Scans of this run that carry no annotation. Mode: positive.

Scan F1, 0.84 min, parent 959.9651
picco 112.0779: 199;
picco 122.0767: 188;
picco 474.9238: 209;
picco 543.8307: 194;
picco 564.9268: 230;
picco 671.7830: 277;
picco 785.0428: 214;
picco 867.1044: 194;
picco 891.0145: 199;
picco 959.9633: 999

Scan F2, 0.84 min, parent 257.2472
picco 129.0839: 655;
picco 135.1157: 827;
picco 141.0252: 593;
picco 175.0775: 858;
picco 198.1439: 577;
picco 211.1019: 718;
picco 219.2162: 842;
picco 220.9803: 999;
picco 237.2277: 733;
picco 243.0656: 593

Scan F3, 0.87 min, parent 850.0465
picco 140.0225: 362;
picco 173.9915: 330;
picco 315.2254: 322;
picco 391.9332: 472;
picco 403.7949: 330;
picco 524.7581: 417;
picco 676.9827: 330;
picco 807.9811: 999;
picco 809.9637: 354;
picco 850.0466: 708

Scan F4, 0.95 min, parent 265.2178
picco 98.9785: 721;
picco 109.0996: 574;
picco 153.0536: 740;
picco 161.1025: 999;
picco 198.9684: 666;
picco 202.9465: 684;
picco 207.1359: 647;
picco 227.1860: 721;
picco 246.0848: 592;
picco 263.1396: 647

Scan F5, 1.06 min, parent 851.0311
picco 132.9842: 333;
picco 254.9681: 341;
picco 276.9735: 380;
picco 543.9979: 325;
picco 594.7969: 325;
picco 648.9375: 434;
picco 661.1064: 325;
picco 676.9774: 333;
picco 807.9910: 999;
picco 809.0067: 333

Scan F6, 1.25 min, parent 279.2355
picco 126.8527: 274;
picco 149.0202: 318;
picco 166.0816: 327;
picco 193.1608: 999;
picco 215.1335: 380;
picco 219.0997: 310;
picco 235.1474: 248;
picco 237.1783: 274;
picco 277.1041: 442;
picco 277.2122: 274

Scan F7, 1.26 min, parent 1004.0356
picco 147.0781: 281;
picco 225.0672: 262;
picco 408.9748: 219;
picco 469.5567: 368;
picco 504.7507: 275;
picco 596.9592: 219;
picco 754.8964: 287;
picco 860.9329: 306;
picco 943.9767: 999;
picco 945.0020: 262

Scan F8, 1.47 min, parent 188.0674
picco 115.0535: 220;
picco 118.0634: 480;
picco 127.0522: 235;
picco 143.0685: 270;
picco 144.0862: 295;
picco 145.9561: 245;
picco 146.0615: 744;
picco 170.0575: 210;
picco 170.1120: 250;
picco 188.0700: 999

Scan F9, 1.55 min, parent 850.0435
picco 211.9153: 382;
picco 245.9443: 469;
picco 319.9497: 443;
picco 541.9712: 478;
picco 655.9734: 382;
picco 695.9897: 374;
picco 721.6188: 382;
picco 738.2339: 434;
picco 807.9992: 999;
picco 850.0463: 434

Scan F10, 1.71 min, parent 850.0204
picco 234.9612: 569;
picco 276.9702: 465;
picco 299.9345: 569;
picco 301.1491: 465;
picco 482.9207: 476;
picco 584.8880: 476;
picco 739.3430: 627;
picco 793.2169: 500;
picco 807.9259: 674;
picco 808.0070: 999

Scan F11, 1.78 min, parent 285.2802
picco 113.0535: 343;
picco 177.1562: 390;
picco 219.2116: 421;
picco 243.0563: 297;
picco 243.2312: 999;
picco 261.2395: 312;
picco 266.2579: 320;
picco 267.2591: 312;
picco 275.2406: 336;
picco 283.1465: 398

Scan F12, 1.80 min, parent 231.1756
picco 118.0865: 622;
picco 183.1125: 945;
picco 185.1681: 317;
picco 189.1215: 311;
picco 210.8794: 341;
picco 224.1366: 341;
picco 229.1164: 401;
picco 229.1543: 353;
picco 229.2171: 999;
picco 231.1719: 766

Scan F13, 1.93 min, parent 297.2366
picco 120.0860: 451;
picco 167.0911: 314;
picco 182.0827: 395;
picco 211.0990: 298;
picco 240.2408: 346;
picco 256.2026: 419;
picco 257.2509: 999;
picco 275.2570: 362;
picco 277.2684: 306;
picco 295.1225: 435

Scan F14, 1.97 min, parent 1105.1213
picco 179.0712: 232;
picco 183.1008: 999;
picco 185.1003: 197;
picco 187.0605: 261;
picco 455.4489: 192;
picco 598.3599: 296;
picco 601.3528: 290;
picco 826.7820: 221;
picco 843.1782: 192;
picco 943.9687: 186

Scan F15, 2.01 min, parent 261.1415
picco 132.1016: 999;
picco 144.9592: 222;
picco 181.0555: 196;
picco 187.1449: 239;
picco 217.1038: 230;
picco 235.8191: 205;
picco 243.0004: 222;
picco 243.1279: 205;
picco 244.1166: 350;
picco 261.1415: 653

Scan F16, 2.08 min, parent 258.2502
picco 131.1088: 642;
picco 184.0674: 553;
picco 196.1764: 589;
picco 214.0443: 928;
picco 215.2047: 999;
picco 219.0406: 642;
picco 239.1808: 589;
picco 243.2331: 999;
picco 244.1155: 928;
picco 258.2486: 642

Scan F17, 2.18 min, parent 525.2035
picco 265.1028: 641;
picco 311.1886: 820;
picco 358.1691: 761;
picco 372.0263: 775;
picco 436.2321: 999;
picco 475.2401: 806;
picco 482.8284: 924;
picco 499.4752: 746;
picco 510.5078: 701;
picco 517.1940: 940

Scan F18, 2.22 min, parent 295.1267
picco 103.0565: 606;
picco 123.1456: 357;
picco 130.9995: 421;
picco 133.0737: 350;
picco 136.0757: 949;
picco 166.0829: 999;
picco 233.0248: 392;
picco 237.2119: 357;
picco 278.1052: 542;
picco 295.1237: 692

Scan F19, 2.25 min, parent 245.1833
picco 132.0992: 661;
picco 135.0556: 999;
picco 201.0542: 731;
picco 202.1394: 689;
picco 207.1474: 844;
picco 211.0615: 605;
picco 225.0851: 830;
picco 225.1478: 619;
picco 234.1261: 619;
picco 236.1373: 675

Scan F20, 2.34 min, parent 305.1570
picco 78.8914: 77;
picco 137.0582: 70;
picco 189.0996: 70;
picco 213.0061: 72;
picco 279.8728: 69;
picco 285.0945: 78;
picco 303.1149: 70;
picco 303.1377: 75;
picco 303.1834: 107;
picco 305.1549: 999

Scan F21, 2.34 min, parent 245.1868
picco 117.0821: 483;
picco 132.0975: 505;
picco 141.1009: 472;
picco 168.1116: 450;
picco 171.9786: 582;
picco 189.0257: 593;
picco 200.1156: 516;
picco 228.2012: 483;
picco 243.1247: 889;
picco 245.1853: 999

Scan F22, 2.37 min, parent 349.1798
picco 161.0849: 999;
picco 186.0820: 704;
picco 216.1432: 672;
picco 219.1440: 704;
picco 248.0778: 720;
picco 281.7740: 982;
picco 307.8311: 950;
picco 310.2102: 720;
picco 315.7629: 786;
picco 344.1802: 754

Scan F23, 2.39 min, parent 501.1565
picco 195.9926: 253;
picco 275.0756: 229;
picco 279.1374: 209;
picco 284.8727: 219;
picco 293.6906: 214;
picco 316.1413: 214;
picco 391.1653: 229;
picco 454.4558: 234;
picco 471.2184: 263;
picco 501.1630: 999

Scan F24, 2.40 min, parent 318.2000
picco 102.0936: 922;
picco 113.1403: 884;
picco 192.0808: 845;
picco 209.0870: 884;
picco 219.0967: 922;
picco 253.0870: 999;
picco 256.1135: 864;
picco 277.2022: 922;
picco 277.2254: 807;
picco 316.1555: 864

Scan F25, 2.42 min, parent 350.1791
picco 120.0835: 338;
picco 126.0626: 331;
picco 139.0397: 359;
picco 215.1055: 422;
picco 251.1529: 408;
picco 288.1714: 345;
picco 297.7050: 436;
picco 324.1070: 373;
picco 347.8340: 387;
picco 350.1841: 999

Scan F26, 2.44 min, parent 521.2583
picco 120.0816: 716;
picco 127.0029: 865;
picco 310.1855: 925;
picco 327.1562: 701;
picco 404.9115: 999;
picco 480.4883: 701;
picco 498.5029: 850;
picco 517.2713: 731;
picco 518.2903: 701;
picco 519.2844: 925

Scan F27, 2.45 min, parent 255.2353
picco 95.0851: 702;
picco 111.0772: 921;
picco 125.1276: 780;
picco 127.0792: 749;
picco 134.1781: 999;
picco 149.1296: 905;
picco 158.9448: 718;
picco 163.1476: 734;
picco 167.1426: 702;
picco 227.0631: 702

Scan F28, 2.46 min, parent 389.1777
picco 145.0671: 117;
picco 179.1166: 110;
picco 187.1124: 132;
picco 189.1277: 129;
picco 261.1161: 156;
picco 271.2632: 139;
picco 301.0628: 115;
picco 333.7119: 122;
picco 349.7000: 110;
picco 389.1811: 999

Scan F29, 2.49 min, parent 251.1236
picco 120.0751: 135;
picco 168.1089: 126;
picco 177.0900: 104;
picco 217.1127: 152;
picco 220.0168: 104;
picco 229.1523: 98;
picco 233.0826: 107;
picco 249.1382: 126;
picco 249.1420: 149;
picco 251.1237: 999

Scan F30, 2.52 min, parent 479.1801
picco 200.1014: 339;
picco 239.0863: 310;
picco 251.1320: 386;
picco 260.0846: 263;
picco 391.1730: 315;
picco 407.4465: 280;
picco 431.6635: 280;
picco 454.8249: 315;
picco 470.9202: 310;
picco 477.2267: 999

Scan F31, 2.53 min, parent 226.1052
picco 121.0955: 908;
picco 148.9449: 745;
picco 151.0167: 817;
picco 151.1121: 781;
picco 167.1015: 817;
picco 178.1589: 708;
picco 179.0659: 672;
picco 197.0947: 999;
picco 200.1437: 981;
picco 210.1949: 654

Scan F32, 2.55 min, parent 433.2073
picco 221.0898: 163;
picco 223.0889: 160;
picco 263.1429: 179;
picco 284.1227: 205;
picco 292.1918: 186;
picco 302.1381: 157;
picco 340.7070: 157;
picco 427.4521: 160;
picco 429.2233: 160;
picco 433.2027: 999

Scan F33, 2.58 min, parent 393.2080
picco 101.0826: 242;
picco 149.0215: 331;
picco 171.1209: 211;
picco 213.1617: 403;
picco 229.1101: 233;
picco 263.1849: 206;
picco 265.0804: 193;
picco 331.1173: 237;
picco 391.1387: 188;
picco 393.2103: 999

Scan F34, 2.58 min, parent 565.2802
picco 120.0816: 535;
picco 225.1537: 535;
picco 267.1119: 535;
picco 317.2038: 999;
picco 323.1368: 559;
picco 393.1478: 666;
picco 446.2872: 606;
picco 454.8930: 559;
picco 479.1710: 642;
picco 521.2534: 606

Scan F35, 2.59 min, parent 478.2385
picco 120.0729: 534;
picco 163.0408: 500;
picco 263.1526: 579;
picco 281.1395: 579;
picco 299.2146: 590;
picco 389.0779: 500;
picco 409.1679: 681;
picco 446.8508: 511;
picco 471.2184: 624;
picco 478.2319: 999

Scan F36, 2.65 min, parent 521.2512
picco 193.0143: 158;
picco 395.2184: 185;
picco 413.2159: 170;
picco 439.1640: 149;
picco 499.0026: 158;
picco 512.2678: 144;
picco 512.6151: 144;
picco 518.2908: 185;
picco 519.1301: 202;
picco 521.2571: 999

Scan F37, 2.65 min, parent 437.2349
picco 125.0302: 246;
picco 125.0546: 238;
picco 264.1318: 195;
picco 331.0015: 199;
picco 373.7062: 225;
picco 401.8856: 212;
picco 404.2031: 272;
picco 430.2383: 195;
picco 435.2522: 389;
picco 437.2358: 999

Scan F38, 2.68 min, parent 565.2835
picco 243.1061: 130;
picco 251.1878: 124;
picco 321.0830: 127;
picco 325.1113: 135;
picco 349.2053: 107;
picco 366.0928: 138;
picco 536.4995: 141;
picco 540.5825: 161;
picco 562.1633: 115;
picco 565.2808: 999

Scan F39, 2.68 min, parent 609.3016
picco 79.9219: 269;
picco 173.0190: 288;
picco 241.0747: 235;
picco 261.0840: 240;
picco 351.2837: 250;
picco 518.5942: 245;
picco 526.7161: 230;
picco 603.3367: 259;
picco 606.2441: 255;
picco 609.3062: 999

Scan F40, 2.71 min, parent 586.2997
picco 126.0515: 491;
picco 228.1622: 403;
picco 241.0592: 411;
picco 270.1498: 411;
picco 295.0396: 435;
picco 299.1390: 371;
picco 336.9958: 395;
picco 497.2888: 459;
picco 564.6340: 411;
picco 586.3002: 999

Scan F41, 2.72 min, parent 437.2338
picco 129.1065: 103;
picco 263.0911: 135;
picco 272.2702: 102;
picco 293.0939: 95;
picco 398.2468: 118;
picco 419.1231: 93;
picco 428.2587: 92;
picco 430.4898: 115;
picco 430.7173: 113;
picco 437.2356: 999

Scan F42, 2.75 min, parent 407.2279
picco 142.0860: 539;
picco 185.1626: 517;
picco 242.1430: 999;
picco 277.1226: 550;
picco 294.9983: 528;
picco 307.1642: 494;
picco 369.0459: 561;
picco 374.8573: 517;
picco 389.2426: 618;
picco 404.7089: 494

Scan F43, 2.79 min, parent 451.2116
picco 208.2058: 426;
picco 253.0618: 356;
picco 253.1187: 372;
picco 267.1649: 449;
picco 293.0600: 395;
picco 397.1476: 380;
picco 431.1305: 364;
picco 448.7198: 503;
picco 449.2506: 418;
picco 451.2135: 999

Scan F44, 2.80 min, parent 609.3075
picco 123.0927: 116;
picco 213.0410: 111;
picco 356.1722: 114;
picco 386.0727: 120;
picco 458.7130: 111;
picco 571.8071: 111;
picco 581.4180: 120;
picco 602.7647: 132;
picco 607.7198: 139;
picco 609.3036: 999

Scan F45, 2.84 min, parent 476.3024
picco 125.0926: 349;
picco 181.0474: 355;
picco 245.0870: 362;
picco 348.2242: 382;
picco 444.4688: 396;
picco 445.7790: 389;
picco 459.2837: 999;
picco 461.2793: 362;
picco 469.2550: 375;
picco 476.2999: 490

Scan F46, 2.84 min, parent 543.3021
picco 133.0909: 477;
picco 203.1027: 477;
picco 331.1699: 451;
picco 366.1120: 539;
picco 453.1631: 451;
picco 498.4989: 539;
picco 534.5652: 460;
picco 540.0090: 539;
picco 541.2214: 460;
picco 543.3077: 999

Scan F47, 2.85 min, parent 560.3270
picco 177.0530: 487;
picco 183.1093: 460;
picco 291.1214: 547;
picco 317.1226: 617;
picco 327.1997: 565;
picco 500.0045: 521;
picco 543.2964: 999;
picco 544.2957: 565;
picco 558.5170: 582;
picco 560.3318: 878

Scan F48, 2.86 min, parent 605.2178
picco 187.1314: 160;
picco 194.1246: 157;
picco 494.1690: 182;
picco 517.6155: 182;
picco 519.0338: 175;
picco 566.3092: 213;
picco 592.9540: 172;
picco 602.6523: 157;
picco 602.7891: 157;
picco 605.2220: 999

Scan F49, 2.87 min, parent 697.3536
picco 233.0675: 148;
picco 354.2329: 148;
picco 462.1722: 160;
picco 488.0867: 179;
picco 499.1679: 145;
picco 504.2097: 212;
picco 611.9269: 145;
picco 694.8667: 160;
picco 695.2917: 164;
picco 697.3630: 999

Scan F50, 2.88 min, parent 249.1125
picco 99.9592: 121;
picco 142.0790: 104;
picco 145.0672: 109;
picco 159.0783: 117;
picco 194.9103: 112;
picco 207.0988: 117;
picco 214.0474: 131;
picco 230.2051: 124;
picco 247.0350: 164;
picco 249.1138: 999

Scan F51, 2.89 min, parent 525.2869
picco 139.0469: 118;
picco 153.0586: 122;
picco 167.0861: 110;
picco 181.0468: 195;
picco 251.1373: 149;
picco 283.1588: 146;
picco 435.1028: 127;
picco 476.2002: 115;
picco 523.7800: 139;
picco 525.2868: 999

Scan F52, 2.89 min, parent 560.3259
picco 249.1165: 316;
picco 320.0995: 274;
picco 324.1503: 285;
picco 476.7780: 269;
picco 487.2634: 388;
picco 543.2914: 761;
picco 544.3046: 554;
picco 558.2722: 285;
picco 558.3065: 269;
picco 560.3318: 999

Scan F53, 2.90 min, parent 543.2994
picco 133.0843: 152;
picco 221.1429: 178;
picco 283.1589: 128;
picco 305.1619: 136;
picco 307.1122: 134;
picco 349.1875: 161;
picco 498.4912: 194;
picco 507.5191: 160;
picco 541.2686: 116;
picco 543.3026: 999

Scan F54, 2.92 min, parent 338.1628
picco 105.0733: 204;
picco 119.0879: 208;
picco 209.0712: 175;
picco 225.1091: 208;
picco 239.0887: 315;
picco 258.1178: 226;
picco 286.1912: 193;
picco 307.0913: 197;
picco 336.1999: 193;
picco 338.1629: 999

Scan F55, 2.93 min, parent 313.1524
picco 103.0531: 555;
picco 107.0450: 542;
picco 120.0813: 999;
picco 139.0468: 728;
picco 235.1747: 542;
picco 267.0834: 555;
picco 276.9271: 542;
picco 277.1259: 555;
picco 294.1239: 691;
picco 311.1519: 777

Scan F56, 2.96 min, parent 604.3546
picco 171.1130: 916;
picco 317.1220: 833;
picco 354.7047: 930;
picco 393.1987: 805;
picco 458.2863: 763;
picco 529.5512: 791;
picco 567.8158: 763;
picco 587.3315: 930;
picco 601.7579: 763;
picco 604.3511: 999

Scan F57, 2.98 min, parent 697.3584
picco 267.1581: 128;
picco 276.2220: 131;
picco 289.1682: 139;
picco 337.0685: 139;
picco 408.8858: 152;
picco 468.2417: 141;
picco 604.3582: 173;
picco 694.1475: 133;
picco 695.3828: 136;
picco 697.3549: 999

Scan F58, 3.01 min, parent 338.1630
picco 133.1013: 57;
picco 210.1227: 48;
picco 263.8891: 57;
picco 277.1623: 75;
picco 281.1694: 51;
picco 290.0353: 56;
picco 292.0216: 51;
picco 301.1732: 55;
picco 335.6596: 51;
picco 338.1626: 999

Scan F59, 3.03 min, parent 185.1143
picco 97.9653: 150;
picco 113.9696: 173;
picco 115.9671: 186;
picco 128.0751: 176;
picco 137.9016: 186;
picco 139.1196: 163;
picco 142.1454: 200;
picco 168.0909: 163;
picco 183.0945: 156;
picco 185.1152: 999

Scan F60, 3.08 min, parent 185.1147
picco 137.0917: 261;
picco 141.9533: 206;
picco 143.1009: 223;
picco 149.0956: 250;
picco 167.0372: 223;
picco 167.0758: 206;
picco 167.1066: 217;
picco 168.8607: 195;
picco 183.0967: 418;
picco 185.1151: 999

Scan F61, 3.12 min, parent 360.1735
picco 133.1105: 41;
picco 137.0617: 34;
picco 161.8891: 54;
picco 199.1801: 67;
picco 227.1788: 58;
picco 230.1174: 34;
picco 250.2045: 45;
picco 349.1799: 39;
picco 358.2750: 37;
picco 360.1762: 999

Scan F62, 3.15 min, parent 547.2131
picco 133.9684: 166;
picco 241.0868: 203;
picco 268.1545: 169;
picco 285.1313: 180;
picco 435.2643: 176;
picco 444.3676: 173;
picco 519.7638: 176;
picco 540.2951: 196;
picco 545.2822: 850;
picco 547.2116: 999

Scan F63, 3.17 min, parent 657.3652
picco 181.0475: 40;
picco 267.7017: 41;
picco 307.1503: 45;
picco 355.1961: 34;
picco 394.7277: 37;
picco 584.6664: 39;
picco 653.3209: 49;
picco 654.3374: 107;
picco 655.3539: 49;
picco 657.3653: 999

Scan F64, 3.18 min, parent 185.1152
picco 83.0678: 326;
picco 125.0924: 285;
picco 126.0224: 360;
picco 142.9271: 245;
picco 143.0175: 428;
picco 155.0669: 279;
picco 163.1150: 245;
picco 167.1091: 299;
picco 174.9695: 251;
picco 185.1155: 999

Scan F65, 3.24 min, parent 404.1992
picco 111.0458: 29;
picco 125.1037: 31;
picco 169.0083: 28;
picco 173.0766: 31;
picco 219.1234: 34;
picco 274.1412: 57;
picco 318.6625: 32;
picco 334.0429: 27;
picco 393.2140: 44;
picco 404.2018: 999

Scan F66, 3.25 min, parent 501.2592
picco 275.1352: 118;
picco 305.1691: 128;
picco 367.1294: 190;
picco 470.2471: 122;
picco 490.7538: 120;
picco 491.2739: 147;
picco 491.5094: 142;
picco 498.2530: 124;
picco 499.2026: 120;
picco 501.2594: 999

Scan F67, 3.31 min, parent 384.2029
picco 133.0836: 75;
picco 188.1111: 65;
picco 219.1179: 85;
picco 262.1334: 53;
picco 351.2090: 54;
picco 372.7027: 58;
picco 373.2100: 58;
picco 382.1868: 269;
picco 382.6873: 75;
picco 384.2043: 999

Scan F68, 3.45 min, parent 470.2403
picco 133.0910: 104;
picco 156.1244: 90;
picco 254.1486: 107;
picco 400.4222: 96;
picco 401.2112: 105;
picco 419.0619: 91;
picco 444.9004: 94;
picco 467.2775: 150;
picco 467.7563: 94;
picco 470.2401: 999

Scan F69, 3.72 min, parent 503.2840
picco 133.0865: 809;
picco 159.0753: 952;
picco 205.1128: 920;
picco 217.7759: 873;
picco 294.1034: 778;
picco 320.1099: 778;
picco 349.1848: 999;
picco 488.3063: 825;
picco 489.5958: 793;
picco 501.2640: 856

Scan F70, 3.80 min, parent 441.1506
picco 293.1791: 250;
picco 313.2038: 237;
picco 353.2146: 267;
picco 408.2503: 259;
picco 427.2215: 237;
picco 437.9509: 311;
picco 438.2351: 237;
picco 439.2138: 320;
picco 439.2466: 386;
picco 441.1530: 999

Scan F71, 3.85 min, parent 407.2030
picco 107.0841: 259;
picco 139.1500: 310;
picco 166.0866: 274;
picco 225.7602: 269;
picco 251.1402: 316;
picco 257.0793: 264;
picco 278.0496: 321;
picco 373.1905: 305;
picco 405.1858: 569;
picco 407.1992: 999

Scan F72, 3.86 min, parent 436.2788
picco 152.9895: 686;
picco 177.9543: 775;
picco 195.1101: 686;
picco 205.0129: 745;
picco 220.0728: 999;
picco 227.1349: 790;
picco 293.1824: 760;
picco 344.6562: 686;
picco 378.1165: 701;
picco 394.1228: 880

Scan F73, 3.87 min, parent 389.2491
picco 149.0249: 309;
picco 150.0325: 321;
picco 159.0777: 369;
picco 219.1142: 303;
picco 253.1058: 327;
picco 267.1222: 327;
picco 289.1749: 280;
picco 350.4183: 274;
picco 373.1813: 488;
picco 389.2544: 999

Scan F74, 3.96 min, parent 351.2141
picco 108.1372: 85;
picco 203.1026: 70;
picco 273.1842: 78;
picco 294.0660: 67;
picco 303.7070: 60;
picco 306.0945: 73;
picco 322.1038: 62;
picco 322.1931: 94;
picco 349.1976: 156;
picco 351.2130: 999

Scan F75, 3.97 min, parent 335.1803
picco 99.8776: 281;
picco 120.0860: 269;
picco 233.0949: 300;
picco 236.1067: 331;
picco 287.0840: 287;
picco 313.1476: 269;
picco 317.2535: 262;
picco 333.1651: 493;
picco 333.2147: 387;
picco 335.1824: 999

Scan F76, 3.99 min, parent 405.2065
picco 145.1007: 394;
picco 165.0931: 380;
picco 171.1027: 401;
picco 219.1470: 689;
picco 231.1219: 633;
picco 241.9530: 394;
picco 245.1384: 408;
picco 247.1405: 514;
picco 247.1492: 387;
picco 403.2254: 999

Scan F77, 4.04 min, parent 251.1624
picco 97.0652: 133;
picco 109.1225: 142;
picco 133.1060: 160;
picco 134.0376: 127;
picco 147.1143: 191;
picco 175.1144: 182;
picco 205.1158: 151;
picco 218.2139: 148;
picco 249.1463: 257;
picco 251.1631: 999

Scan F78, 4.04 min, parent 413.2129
picco 111.0794: 158;
picco 141.0725: 166;
picco 146.0252: 181;
picco 245.1398: 289;
picco 253.1029: 158;
picco 266.1086: 158;
picco 311.1538: 185;
picco 377.2350: 177;
picco 411.1915: 185;
picco 413.2155: 999

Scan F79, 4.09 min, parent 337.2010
picco 173.0662: 342;
picco 225.1151: 310;
picco 262.1883: 233;
picco 280.2094: 212;
picco 295.1696: 201;
picco 315.7135: 212;
picco 335.1750: 201;
picco 335.1850: 369;
picco 335.2208: 559;
picco 337.1982: 999

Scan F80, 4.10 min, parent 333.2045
picco 152.0630: 574;
picco 167.0707: 487;
picco 176.9841: 537;
picco 198.8114: 500;
picco 230.0994: 487;
picco 243.0721: 549;
picco 277.1361: 487;
picco 315.1632: 512;
picco 331.1195: 999;
picco 331.1935: 799

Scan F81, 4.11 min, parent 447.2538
picco 121.0389: 341;
picco 138.0256: 418;
picco 173.1185: 418;
picco 190.0945: 441;
picco 239.1288: 372;
picco 298.0867: 333;
picco 326.3650: 395;
picco 332.2158: 403;
picco 433.2218: 449;
picco 447.2565: 999

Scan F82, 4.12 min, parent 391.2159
picco 151.0731: 352;
picco 245.1212: 393;
picco 297.9527: 467;
picco 315.1444: 450;
picco 321.1580: 385;
picco 352.2132: 377;
picco 373.2159: 696;
picco 389.1967: 418;
picco 389.2453: 475;
picco 391.2108: 999

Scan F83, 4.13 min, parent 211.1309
picco 115.0089: 251;
picco 117.9992: 206;
picco 125.0948: 264;
picco 141.0915: 226;
picco 173.0950: 213;
picco 187.1315: 284;
picco 193.1167: 284;
picco 193.1572: 290;
picco 209.1086: 432;
picco 211.1323: 999

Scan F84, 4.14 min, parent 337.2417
picco 149.0738: 313;
picco 157.1734: 259;
picco 261.1516: 281;
picco 303.1247: 259;
picco 319.1921: 265;
picco 334.1593: 238;
picco 335.1549: 232;
picco 335.1818: 243;
picco 335.2173: 405;
picco 337.2454: 999

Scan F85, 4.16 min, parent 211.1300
picco 121.0585: 215;
picco 146.0925: 220;
picco 184.1674: 282;
picco 187.9846: 225;
picco 193.1581: 205;
picco 195.1770: 277;
picco 204.0056: 251;
picco 209.1161: 410;
picco 209.1949: 220;
picco 211.1310: 999

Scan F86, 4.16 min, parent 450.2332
picco 121.1023: 504;
picco 177.0502: 469;
picco 200.1662: 434;
picco 223.1276: 426;
picco 261.1740: 400;
picco 336.1997: 426;
picco 352.1421: 443;
picco 405.1559: 417;
picco 433.2104: 999;
picco 448.2498: 773

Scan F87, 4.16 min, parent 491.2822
picco 132.0586: 412;
picco 193.0972: 420;
picco 205.1271: 336;
picco 262.1237: 427;
picco 279.0843: 366;
picco 302.0997: 366;
picco 360.8337: 366;
picco 407.1976: 420;
picco 449.2437: 313;
picco 491.2769: 999

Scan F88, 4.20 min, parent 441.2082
picco 137.0895: 87;
picco 139.0751: 82;
picco 248.0873: 87;
picco 266.1704: 77;
picco 266.9958: 68;
picco 339.1953: 84;
picco 422.3856: 102;
picco 436.7734: 82;
picco 439.2302: 167;
picco 441.2094: 999

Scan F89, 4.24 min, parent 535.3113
picco 176.0849: 559;
picco 185.0815: 505;
picco 189.8639: 516;
picco 215.1114: 494;
picco 289.1007: 559;
picco 391.2400: 548;
picco 426.2883: 494;
picco 527.2412: 494;
picco 533.7920: 559;
picco 535.3119: 999

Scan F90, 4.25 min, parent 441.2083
picco 141.9698: 96;
picco 201.2234: 92;
picco 217.1243: 121;
picco 236.0209: 121;
picco 243.1617: 110;
picco 252.1316: 105;
picco 263.2009: 99;
picco 325.0930: 101;
picco 399.2762: 99;
picco 441.2095: 999

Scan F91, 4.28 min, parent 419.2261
picco 167.0732: 366;
picco 213.1107: 390;
picco 227.1291: 406;
picco 231.1259: 658;
picco 245.1345: 690;
picco 307.2342: 487;
picco 345.1223: 382;
picco 383.2037: 658;
picco 401.2161: 999;
picco 417.2431: 487

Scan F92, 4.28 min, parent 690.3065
picco 149.0622: 858;
picco 215.1494: 811;
picco 260.0751: 858;
picco 379.2129: 796;
picco 427.1668: 858;
picco 530.3260: 765;
picco 632.2193: 843;
picco 687.1238: 905;
picco 688.5592: 937;
picco 690.3091: 999

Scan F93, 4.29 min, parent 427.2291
picco 109.0747: 69;
picco 117.1001: 69;
picco 188.0910: 66;
picco 236.0761: 64;
picco 284.3523: 63;
picco 317.2216: 67;
picco 413.2199: 103;
picco 425.2163: 98;
picco 425.2500: 122;
picco 427.2315: 999

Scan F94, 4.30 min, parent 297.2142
picco 95.0482: 597;
picco 109.1059: 767;
picco 127.9243: 573;
picco 163.0663: 597;
picco 185.1059: 718;
picco 239.2333: 670;
picco 241.0684: 999;
picco 277.2155: 682;
picco 295.1485: 816;
picco 295.2292: 816

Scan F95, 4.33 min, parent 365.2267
picco 117.0999: 739;
picco 158.9649: 680;
picco 226.9521: 608;
picco 249.1101: 594;
picco 270.1464: 796;
picco 275.1250: 608;
picco 339.2317: 594;
picco 349.1685: 594;
picco 363.1710: 652;
picco 363.2092: 999

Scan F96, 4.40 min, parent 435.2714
picco 107.0472: 761;
picco 164.0845: 730;
picco 171.1027: 698;
picco 183.0698: 698;
picco 213.1427: 698;
picco 233.1495: 888;
picco 321.1471: 872;
picco 415.2390: 745;
picco 433.1949: 745;
picco 433.2240: 999

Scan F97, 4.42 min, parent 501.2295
picco 119.8593: 224;
picco 125.0590: 228;
picco 138.0698: 202;
picco 187.0796: 185;
picco 188.1428: 228;
picco 237.1475: 215;
picco 294.9334: 185;
picco 392.9937: 198;
picco 480.4918: 220;
picco 501.2342: 999

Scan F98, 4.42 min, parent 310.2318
picco 101.0585: 569;
picco 143.1413: 595;
picco 165.0700: 645;
picco 217.0071: 595;
picco 234.9459: 595;
picco 248.0431: 569;
picco 249.1559: 809;
picco 262.2170: 683;
picco 292.0726: 645;
picco 310.2353: 999

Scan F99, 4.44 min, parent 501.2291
picco 110.0559: 129;
picco 171.0844: 168;
picco 271.0959: 118;
picco 290.1269: 124;
picco 435.1565: 124;
picco 481.2906: 171;
picco 499.1811: 160;
picco 499.2234: 190;
picco 499.2608: 223;
picco 501.2270: 999

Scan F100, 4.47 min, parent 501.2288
picco 266.8591: 85;
picco 319.6971: 85;
picco 363.1701: 98;
picco 402.8636: 102;
picco 405.2159: 89;
picco 421.2979: 87;
picco 484.2511: 93;
picco 499.2765: 87;
picco 499.3857: 105;
picco 501.2294: 999

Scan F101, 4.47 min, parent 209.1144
picco 108.0192: 312;
picco 121.0651: 375;
picco 149.0275: 343;
picco 149.0591: 437;
picco 165.0939: 343;
picco 165.1442: 367;
picco 179.0686: 351;
picco 191.0450: 414;
picco 207.1763: 351;
picco 209.1155: 999

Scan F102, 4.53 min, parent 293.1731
picco 123.0421: 183;
picco 146.9743: 149;
picco 158.9674: 146;
picco 177.0865: 186;
picco 193.1193: 155;
picco 203.1054: 152;
picco 235.1296: 363;
picco 272.7172: 146;
picco 277.2081: 152;
picco 293.1736: 999

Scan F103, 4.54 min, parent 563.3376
picco 125.0591: 583;
picco 219.0791: 472;
picco 235.1443: 453;
picco 251.1404: 462;
picco 319.1778: 555;
picco 353.2110: 453;
picco 491.7607: 472;
picco 561.1819: 509;
picco 561.3282: 481;
picco 563.3443: 999

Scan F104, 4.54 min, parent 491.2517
picco 110.0664: 491;
picco 154.0574: 432;
picco 201.1671: 381;
picco 210.0882: 415;
picco 255.2002: 390;
picco 261.2254: 398;
picco 301.1629: 474;
picco 472.2741: 423;
picco 489.2838: 745;
picco 491.2558: 999

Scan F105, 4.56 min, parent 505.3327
picco 120.0773: 200;
picco 173.0556: 196;
picco 299.1631: 196;
picco 354.7651: 196;
picco 378.4188: 229;
picco 471.2445: 229;
picco 486.3208: 200;
picco 494.5010: 216;
picco 497.1734: 266;
picco 505.3330: 999

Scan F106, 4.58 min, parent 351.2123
picco 157.1059: 113;
picco 223.0889: 110;
picco 228.0659: 133;
picco 232.7545: 128;
picco 251.1403: 125;
picco 252.1285: 106;
picco 271.2204: 137;
picco 334.9053: 115;
picco 349.1630: 113;
picco 351.2119: 999

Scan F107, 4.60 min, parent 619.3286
picco 118.8785: 161;
picco 348.0938: 156;
picco 365.1044: 214;
picco 372.7486: 159;
picco 390.1974: 153;
picco 457.2712: 348;
picco 458.2906: 261;
picco 586.3278: 164;
picco 614.6029: 203;
picco 619.3294: 999

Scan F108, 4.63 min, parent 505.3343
picco 176.1218: 75;
picco 211.0729: 69;
picco 257.0984: 76;
picco 317.1682: 76;
picco 329.1606: 70;
picco 414.2195: 63;
picco 418.2312: 76;
picco 463.7563: 67;
picco 502.2716: 130;
picco 505.3330: 999

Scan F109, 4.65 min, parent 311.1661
picco 110.0705: 262;
picco 174.1043: 247;
picco 187.2266: 238;
picco 260.7719: 262;
picco 269.1135: 257;
picco 278.2480: 727;
picco 278.2800: 242;
picco 293.2147: 267;
picco 309.2122: 252;
picco 311.1650: 999

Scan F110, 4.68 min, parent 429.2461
picco 117.0692: 320;
picco 121.1067: 468;
picco 165.1288: 398;
picco 209.1158: 382;
picco 217.0657: 328;
picco 273.2202: 320;
picco 350.2509: 336;
picco 390.9487: 328;
picco 426.2430: 328;
picco 427.2536: 999

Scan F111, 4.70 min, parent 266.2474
picco 107.0677: 711;
picco 134.0490: 999;
picco 136.0172: 745;
picco 227.1021: 864;
picco 233.1586: 762;
picco 242.7865: 847;
picco 242.8764: 694;
picco 250.1791: 847;
picco 259.8825: 711;
picco 264.1117: 728

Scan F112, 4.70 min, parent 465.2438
picco 121.0914: 175;
picco 237.1016: 194;
picco 251.2129: 187;
picco 263.1332: 175;
picco 291.1788: 183;
picco 403.1273: 187;
picco 443.2441: 229;
picco 463.2732: 194;
picco 463.3538: 179;
picco 465.2408: 999

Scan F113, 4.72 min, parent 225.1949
picco 141.9579: 161;
picco 147.0418: 129;
picco 151.1145: 193;
picco 152.1169: 338;
picco 174.9774: 145;
picco 184.9839: 226;
picco 191.1770: 183;
picco 197.2260: 177;
picco 205.1906: 242;
picco 225.1936: 999

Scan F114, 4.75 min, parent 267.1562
picco 91.0530: 309;
picco 164.1532: 333;
picco 177.0554: 539;
picco 211.2001: 317;
picco 221.1162: 333;
picco 247.1348: 309;
picco 252.1979: 325;
picco 265.1366: 539;
picco 265.1741: 317;
picco 267.1574: 999

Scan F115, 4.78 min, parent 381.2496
picco 213.1278: 245;
picco 230.1956: 234;
picco 250.2230: 219;
picco 311.1604: 245;
picco 323.2365: 265;
picco 343.1318: 255;
picco 357.1753: 286;
picco 363.2113: 224;
picco 379.1503: 229;
picco 381.2488: 999

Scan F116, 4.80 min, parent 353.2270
picco 167.1033: 118;
picco 173.1156: 126;
picco 201.1499: 134;
picco 270.0415: 126;
picco 295.1930: 121;
picco 305.1894: 124;
picco 351.1340: 121;
picco 351.1812: 247;
picco 351.2153: 223;
picco 353.2265: 999

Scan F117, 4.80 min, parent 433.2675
picco 121.0343: 424;
picco 195.1184: 424;
picco 227.1349: 636;
picco 237.1412: 494;
picco 251.1338: 454;
picco 317.2425: 474;
picco 365.2807: 939;
picco 414.2841: 394;
picco 431.2595: 838;
picco 433.2626: 999

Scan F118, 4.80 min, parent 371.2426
picco 111.0457: 337;
picco 157.0808: 305;
picco 175.0826: 292;
picco 206.8637: 298;
picco 249.0910: 285;
picco 270.2433: 324;
picco 329.1064: 253;
picco 355.2108: 266;
picco 369.2588: 260;
picco 371.2393: 999

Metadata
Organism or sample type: Homo sapiens
Instrument: maXis
Preparation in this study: Skin swabs extracted in 50% ethanol, analysed by LC-MS/MS on a Bruker maXis qTOF.
Sample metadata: time: day 5; material: facial skin swab
Data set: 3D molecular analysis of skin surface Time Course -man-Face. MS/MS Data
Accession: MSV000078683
